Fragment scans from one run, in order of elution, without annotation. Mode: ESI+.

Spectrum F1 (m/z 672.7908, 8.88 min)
m_z <- c(89.066, 115.082, 117.097, 133.092, 175.138, 177.117, 389.254, 447.296, 615.077, 669.444, 669.767, 669.950, 670.458, 670.958)
relInt <- c(5, 3, 8, 9, 6, 6, 3, 4, 4, 12, 4, 12, 100, 72)

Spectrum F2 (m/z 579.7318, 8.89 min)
m_z <- c(117.096, 133.090, 157.109, 175.136, 177.118, 313.200, 331.213, 389.253, 421.245, 447.292, 461.281, 505.338, 563.377, 576.711)
relInt <- c(76, 28, 29, 31, 28, 50, 38, 78, 30, 100, 31, 63, 52, 33)

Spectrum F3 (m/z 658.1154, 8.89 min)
m_z <- c(87.052, 115.081, 117.096, 133.092, 157.129, 175.139, 177.118, 389.253, 447.295, 505.333, 639.396, 654.765, 655.092, 655.430)
relInt <- c(48, 47, 100, 79, 50, 88, 55, 48, 50, 45, 42, 51, 52, 69)

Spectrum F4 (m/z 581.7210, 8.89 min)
m_z <- c(117.097, 157.109, 175.139, 299.142, 313.203, 331.213, 371.245, 389.251, 396.243, 447.294, 454.290, 505.334, 563.378, 581.717)
relInt <- c(8, 4, 5, 25, 7, 4, 5, 11, 4, 13, 4, 7, 5, 100)

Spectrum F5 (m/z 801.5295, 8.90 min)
m_z <- c(117.098, 157.109, 157.127, 175.139, 186.128, 233.179, 389.256, 447.293, 477.272, 505.334, 651.391, 709.437, 767.477, 801.530)
relInt <- c(7, 4, 4, 4, 3, 3, 4, 4, 3, 4, 3, 3, 3, 100)

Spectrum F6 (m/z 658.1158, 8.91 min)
m_z <- c(89.067, 99.087, 115.082, 117.097, 133.091, 157.124, 175.138, 177.117, 447.291, 505.331, 563.375, 654.761, 655.091, 655.422)
relInt <- c(35, 37, 39, 100, 58, 31, 54, 41, 55, 37, 39, 31, 36, 40)

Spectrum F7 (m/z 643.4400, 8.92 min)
m_z <- c(87.051, 115.081, 117.097, 133.092, 157.127, 175.139, 177.118, 389.248, 447.294, 563.377, 593.391, 640.084, 640.412, 640.756)
relInt <- c(30, 33, 100, 74, 36, 66, 41, 41, 32, 30, 30, 47, 71, 50)

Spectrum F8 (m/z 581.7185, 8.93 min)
m_z <- c(117.098, 133.091, 175.138, 299.143, 300.145, 313.204, 331.211, 371.244, 389.252, 425.267, 447.293, 505.335, 563.374, 581.717)
relInt <- c(11, 6, 6, 40, 5, 8, 6, 5, 15, 6, 16, 11, 8, 100)

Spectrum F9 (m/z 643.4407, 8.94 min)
m_z <- c(99.086, 115.081, 117.097, 133.092, 157.127, 175.138, 177.117, 331.210, 389.251, 433.268, 447.296, 505.335, 640.085, 640.417)
relInt <- c(38, 59, 94, 71, 60, 100, 37, 46, 64, 39, 75, 79, 56, 71)

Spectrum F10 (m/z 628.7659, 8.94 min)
m_z <- c(99.088, 115.081, 117.097, 133.091, 157.127, 175.138, 233.180, 389.253, 447.296, 449.273, 505.336, 625.406, 625.744, 626.080)
relInt <- c(41, 44, 75, 65, 43, 52, 39, 44, 64, 34, 35, 84, 100, 39)

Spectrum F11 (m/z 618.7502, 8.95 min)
m_z <- c(117.096, 175.138, 233.180, 313.205, 389.253, 396.228, 447.297, 505.338, 563.378, 615.407, 615.739, 616.076, 616.409, 616.744)
relInt <- c(17, 13, 8, 9, 10, 7, 13, 9, 6, 66, 100, 53, 18, 8)

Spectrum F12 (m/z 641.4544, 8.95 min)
m_z <- c(89.067, 99.086, 117.097, 133.092, 157.128, 175.139, 177.117, 389.254, 447.293, 505.336, 563.373, 621.417, 639.410, 639.659)
relInt <- c(53, 45, 100, 85, 45, 70, 57, 64, 70, 70, 61, 43, 69, 39)

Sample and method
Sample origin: Mus musculus
MS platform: impact
Sample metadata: extract: 50% methanol; method: LC-MS C18 positive ESI, maXis Impact; material: feces; health: Chagas disease (infected); latitude and longitude as deposited: 32.84 N, 117.26 W; infection phase: post; time: day 64 post-infection; treatment: Trypanosoma cruzi infection (CL+Luc)
Keywords: Chagas, fecal, Trypanosoma cruzi
